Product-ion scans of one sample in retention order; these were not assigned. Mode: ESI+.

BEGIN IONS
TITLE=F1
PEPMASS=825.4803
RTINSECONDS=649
104.106 14
146.983 17
184.073 83
206.054 21
303.987 11
305.979 100
306.982 25
307.982 15
707.540 9
825.480 33
END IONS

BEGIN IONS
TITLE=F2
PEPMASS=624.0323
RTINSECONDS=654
393.969 4
413.975 3
415.973 3
455.987 3
475.992 3
477.989 6
540.006 15
558.015 5
622.029 100
624.034 3
END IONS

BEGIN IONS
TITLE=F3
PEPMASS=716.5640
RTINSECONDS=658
184.073 53
252.268 24
264.268 100
265.273 21
282.277 21
506.487 12
518.491 24
519.497 13
536.500 19
537.503 11
END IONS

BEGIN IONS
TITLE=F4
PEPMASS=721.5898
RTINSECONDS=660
184.073 100
185.076 7
252.265 4
264.269 13
265.271 15
282.273 4
520.496 6
538.509 9
542.485 6
666.481 4
END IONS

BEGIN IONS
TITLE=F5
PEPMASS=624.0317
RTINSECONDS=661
393.970 4
413.977 3
415.971 3
455.986 3
475.992 4
477.988 6
540.004 16
558.014 5
622.029 100
624.032 3
END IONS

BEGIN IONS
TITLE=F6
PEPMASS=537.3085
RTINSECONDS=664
169.026 9
187.049 8
209.959 5
282.281 6
289.153 13
325.980 6
372.802 5
405.202 7
535.325 7
537.310 100
END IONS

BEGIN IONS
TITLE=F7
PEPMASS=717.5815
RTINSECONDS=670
184.073 100
185.077 7
252.269 10
264.267 31
265.273 11
272.253 4
282.278 6
506.492 5
518.494 12
536.505 7
END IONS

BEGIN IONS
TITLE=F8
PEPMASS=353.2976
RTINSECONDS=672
98.985 4
104.106 4
109.103 5
124.998 16
184.073 100
185.076 15
264.269 21
265.272 8
267.283 5
313.308 4
END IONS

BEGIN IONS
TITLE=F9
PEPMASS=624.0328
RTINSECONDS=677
393.969 3
415.972 2
455.986 3
475.992 3
477.988 5
540.006 12
541.007 2
558.014 4
622.029 100
624.034 3
END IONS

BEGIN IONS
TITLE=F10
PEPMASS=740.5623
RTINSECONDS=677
125.000 4
184.072 18
516.512 3
538.646 3
544.507 3
556.503 8
557.502 4
680.498 5
738.544 6
740.562 100
END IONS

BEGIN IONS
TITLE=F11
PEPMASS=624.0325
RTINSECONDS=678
331.953 2
393.970 4
455.986 2
475.992 3
477.990 6
540.004 15
541.006 2
558.015 5
622.029 100
624.032 3
END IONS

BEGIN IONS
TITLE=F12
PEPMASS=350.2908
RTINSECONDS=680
124.998 30
166.091 12
184.072 100
185.090 9
219.021 9
251.153 9
264.271 34
265.269 16
279.287 9
292.189 9
END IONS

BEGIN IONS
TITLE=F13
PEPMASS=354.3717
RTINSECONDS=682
104.111 6
124.999 21
184.073 75
184.099 7
185.073 8
230.141 20
265.276 8
284.293 48
285.298 9
354.371 100
END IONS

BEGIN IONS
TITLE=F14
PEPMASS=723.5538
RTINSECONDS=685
184.072 100
185.078 8
186.077 6
285.297 6
540.520 8
540.558 5
544.509 5
666.487 5
720.588 7
723.556 38
END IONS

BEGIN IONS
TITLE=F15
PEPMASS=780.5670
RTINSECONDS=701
124.997 4
146.981 9
184.073 100
185.077 11
187.084 4
335.331 4
361.274 11
362.272 4
420.323 5
596.476 4
END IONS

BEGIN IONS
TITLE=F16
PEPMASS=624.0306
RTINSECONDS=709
393.969 4
413.975 3
415.972 4
455.986 3
475.991 3
477.987 7
540.005 14
558.015 4
622.028 100
624.032 3
END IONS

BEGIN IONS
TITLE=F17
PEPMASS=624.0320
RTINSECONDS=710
331.954 2
393.970 3
413.975 3
455.986 2
475.992 3
477.988 6
540.005 15
558.016 5
622.028 100
624.032 2
END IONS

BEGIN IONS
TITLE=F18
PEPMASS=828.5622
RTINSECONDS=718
121.047 5
125.003 7
146.982 16
184.076 100
185.080 6
305.985 12
645.495 19
646.490 7
769.490 12
828.558 9
END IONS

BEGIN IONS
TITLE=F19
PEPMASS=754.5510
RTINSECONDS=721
146.984 25
184.077 100
549.501 23
570.529 19
571.484 24
571.539 19
694.537 22
695.477 31
696.468 16
754.550 43
END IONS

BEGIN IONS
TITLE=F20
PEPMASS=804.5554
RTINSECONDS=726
146.982 81
184.074 72
313.276 13
599.507 17
621.490 100
622.491 45
623.492 11
745.480 59
746.483 28
804.555 71
END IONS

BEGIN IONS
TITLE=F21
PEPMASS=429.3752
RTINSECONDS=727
149.097 13
163.114 17
165.092 100
166.096 9
175.110 10
177.091 13
191.108 29
205.124 15
219.137 11
429.377 12
END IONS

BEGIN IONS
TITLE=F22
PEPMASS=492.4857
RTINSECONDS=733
149.133 7
224.241 18
236.241 100
237.243 24
252.268 7
254.253 21
255.253 6
264.232 6
264.272 41
282.284 8
END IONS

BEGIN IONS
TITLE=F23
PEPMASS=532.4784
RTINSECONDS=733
187.006 3
236.243 3
240.105 4
263.071 3
417.233 3
423.403 3
478.339 6
517.852 3
521.137 3
532.479 100
END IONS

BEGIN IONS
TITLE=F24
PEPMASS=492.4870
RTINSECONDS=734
109.104 3
153.112 4
224.240 16
236.242 100
237.243 19
254.252 13
256.266 3
264.273 31
265.275 4
282.286 5
END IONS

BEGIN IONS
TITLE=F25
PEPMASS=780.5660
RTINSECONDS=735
146.984 23
184.077 100
185.080 4
575.514 7
576.517 3
597.497 14
598.499 6
721.489 12
722.493 6
780.565 16
END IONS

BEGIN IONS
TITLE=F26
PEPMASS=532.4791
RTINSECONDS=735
105.002 11
106.008 3
240.882 3
273.204 4
291.204 3
292.256 3
334.179 3
345.214 3
478.323 5
532.480 100
END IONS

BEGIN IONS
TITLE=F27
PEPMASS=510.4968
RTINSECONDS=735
224.241 15
236.242 100
237.245 20
252.274 4
254.252 14
255.255 4
264.273 31
265.276 6
282.285 3
492.485 3
END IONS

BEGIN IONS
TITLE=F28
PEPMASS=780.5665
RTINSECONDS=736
146.985 29
184.077 100
185.081 6
575.514 10
576.518 4
597.497 20
598.499 8
721.492 15
722.495 7
780.565 14
END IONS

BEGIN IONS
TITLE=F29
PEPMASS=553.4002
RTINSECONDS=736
109.100 3
236.238 3
263.206 8
264.269 2
312.179 5
313.187 100
314.189 16
315.185 7
354.211 3
553.401 47
END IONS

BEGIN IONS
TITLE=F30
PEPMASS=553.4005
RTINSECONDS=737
263.203 7
264.273 2
300.294 1
312.180 3
313.187 100
314.190 22
315.186 5
316.187 1
538.529 2
553.401 34
END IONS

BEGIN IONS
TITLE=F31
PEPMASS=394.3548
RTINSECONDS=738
106.066 1
133.090 1
134.099 19
135.102 2
184.079 1
322.259 2
323.266 4
324.271 1
394.355 100
END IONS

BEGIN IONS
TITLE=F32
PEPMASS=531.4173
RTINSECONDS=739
104.930 5
105.002 100
106.996 9
123.012 12
159.013 11
177.028 21
262.253 12
345.219 16
363.223 6
531.413 9
END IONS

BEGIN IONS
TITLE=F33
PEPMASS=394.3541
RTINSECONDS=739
133.088 1
134.099 19
135.100 1
174.994 1
184.078 1
308.247 1
322.260 2
323.267 5
337.291 1
394.353 100
END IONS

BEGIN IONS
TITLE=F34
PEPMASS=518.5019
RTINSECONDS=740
113.002 7
131.014 5
169.029 9
250.258 10
256.265 5
262.257 100
263.259 18
264.265 5
280.267 11
515.446 5
END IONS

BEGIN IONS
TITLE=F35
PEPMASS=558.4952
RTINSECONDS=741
256.269 14
264.270 24
282.282 25
283.294 6
300.293 11
301.301 7
318.305 7
520.516 7
538.532 8
558.494 100
END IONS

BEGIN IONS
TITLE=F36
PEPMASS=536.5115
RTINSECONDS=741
250.257 11
251.260 2
256.268 2
262.258 100
263.261 18
264.270 4
280.268 18
281.272 4
518.499 3
519.509 1
END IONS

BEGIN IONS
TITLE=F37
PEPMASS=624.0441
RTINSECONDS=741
331.959 2
393.976 4
413.982 3
455.994 3
476.001 3
477.997 6
540.015 17
558.025 4
622.040 100
624.043 4
END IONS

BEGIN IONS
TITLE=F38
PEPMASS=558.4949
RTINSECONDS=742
256.271 4
264.270 7
265.275 5
282.281 6
300.295 8
301.301 3
318.313 3
520.516 4
539.527 6
558.494 100
END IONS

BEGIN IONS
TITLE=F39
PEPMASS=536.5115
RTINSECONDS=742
236.240 3
250.257 12
251.258 3
256.268 2
262.258 100
263.260 18
264.271 7
280.268 15
281.270 4
518.498 4
END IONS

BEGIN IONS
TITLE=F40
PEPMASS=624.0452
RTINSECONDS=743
393.977 4
413.985 3
415.980 3
455.995 3
476.001 4
477.996 7
540.016 15
558.026 5
622.041 100
624.043 3
END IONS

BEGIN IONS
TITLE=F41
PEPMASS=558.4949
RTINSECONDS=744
151.057 11
264.272 21
265.279 14
282.277 19
283.282 26
318.301 13
426.477 11
538.541 15
556.362 13
558.497 100
END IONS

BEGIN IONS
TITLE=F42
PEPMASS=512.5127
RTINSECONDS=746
221.122 13
228.239 26
236.239 46
256.269 16
266.286 36
284.304 49
285.298 27
302.308 15
494.502 100
495.504 20
END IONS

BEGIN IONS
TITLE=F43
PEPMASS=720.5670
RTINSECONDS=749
125.002 4
184.076 100
185.079 12
265.259 3
361.286 3
496.349 3
577.526 11
578.530 6
717.558 3
720.565 6
END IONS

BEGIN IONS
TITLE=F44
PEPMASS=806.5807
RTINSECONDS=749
146.984 29
184.076 100
601.525 7
603.530 5
623.507 16
625.523 5
747.500 12
748.497 6
804.577 5
806.579 16
END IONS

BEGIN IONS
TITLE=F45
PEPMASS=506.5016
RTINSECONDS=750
233.207 9
238.254 22
250.258 100
252.262 9
264.268 9
266.273 9
268.269 21
269.269 12
284.814 9
422.088 8
END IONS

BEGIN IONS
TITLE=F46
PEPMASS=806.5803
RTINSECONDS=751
146.984 37
184.077 100
185.081 6
602.535 7
605.550 10
623.512 17
624.507 13
747.505 12
749.526 7
806.583 15
END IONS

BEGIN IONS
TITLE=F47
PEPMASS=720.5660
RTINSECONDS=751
137.136 7
184.077 100
185.082 15
203.113 4
239.241 5
327.301 5
577.527 47
578.536 11
579.534 4
720.568 7
END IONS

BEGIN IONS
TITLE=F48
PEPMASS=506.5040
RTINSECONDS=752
104.109 8
236.242 10
238.260 11
250.258 100
251.233 5
251.262 25
264.273 8
268.269 25
269.277 7
283.297 4
END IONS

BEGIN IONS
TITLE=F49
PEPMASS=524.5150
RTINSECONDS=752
236.242 4
238.257 12
250.258 100
251.261 19
252.267 2
264.273 9
265.275 2
268.268 16
269.272 3
506.502 2
END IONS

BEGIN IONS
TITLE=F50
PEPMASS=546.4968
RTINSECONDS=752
184.987 5
247.215 5
284.896 5
423.892 5
449.806 5
460.207 5
494.010 6
499.452 5
544.357 5
546.496 100
END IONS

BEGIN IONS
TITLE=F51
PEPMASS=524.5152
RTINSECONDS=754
236.242 5
238.259 11
250.258 100
251.261 18
252.270 3
256.273 2
264.272 9
268.270 17
269.274 3
506.502 3
END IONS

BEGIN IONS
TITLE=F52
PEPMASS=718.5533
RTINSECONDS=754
125.141 4
140.125 4
184.077 100
185.081 17
283.274 4
296.298 4
577.532 21
577.610 6
578.541 13
579.538 6
END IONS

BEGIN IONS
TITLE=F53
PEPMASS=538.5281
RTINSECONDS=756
111.121 18
169.027 22
252.272 18
264.273 45
265.283 22
282.286 100
282.325 28
284.297 48
520.521 44
535.338 34
END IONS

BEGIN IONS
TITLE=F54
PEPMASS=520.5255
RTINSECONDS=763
113.004 11
169.031 11
184.085 8
223.181 9
252.277 14
256.269 8
264.277 100
265.276 25
282.286 18
517.391 9
END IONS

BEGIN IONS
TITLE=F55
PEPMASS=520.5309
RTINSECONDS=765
96.083 2
121.108 2
252.278 16
253.282 4
256.278 4
264.279 100
265.283 26
282.291 18
283.293 3
520.524 2
END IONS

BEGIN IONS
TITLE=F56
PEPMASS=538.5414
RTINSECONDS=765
252.279 11
253.282 2
256.273 2
264.280 100
265.283 19
266.287 2
282.291 15
283.295 3
502.517 1
520.531 3
END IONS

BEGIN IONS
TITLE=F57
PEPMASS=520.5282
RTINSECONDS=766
236.247 2
252.277 13
253.281 2
256.274 2
264.278 100
265.281 22
266.285 3
282.289 19
283.293 3
520.523 2
END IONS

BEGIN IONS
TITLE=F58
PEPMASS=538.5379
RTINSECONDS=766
236.245 2
252.278 11
253.280 2
256.272 2
264.279 100
265.281 18
266.284 2
282.289 15
283.293 3
520.525 3
END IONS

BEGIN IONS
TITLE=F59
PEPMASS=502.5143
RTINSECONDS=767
165.046 12
185.160 13
199.142 12
225.839 11
257.266 11
264.277 100
265.279 59
289.214 12
305.157 11
500.385 26
END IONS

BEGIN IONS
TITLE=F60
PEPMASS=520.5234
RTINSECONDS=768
236.245 3
237.245 2
252.275 13
253.280 1
256.268 1
264.275 100
265.278 19
266.282 3
282.285 21
283.291 4
END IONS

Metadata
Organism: Homo sapiens
Mass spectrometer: maXis
Method: organic extract, maXis
Material: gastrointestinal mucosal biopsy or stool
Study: Human dataset
MassIVE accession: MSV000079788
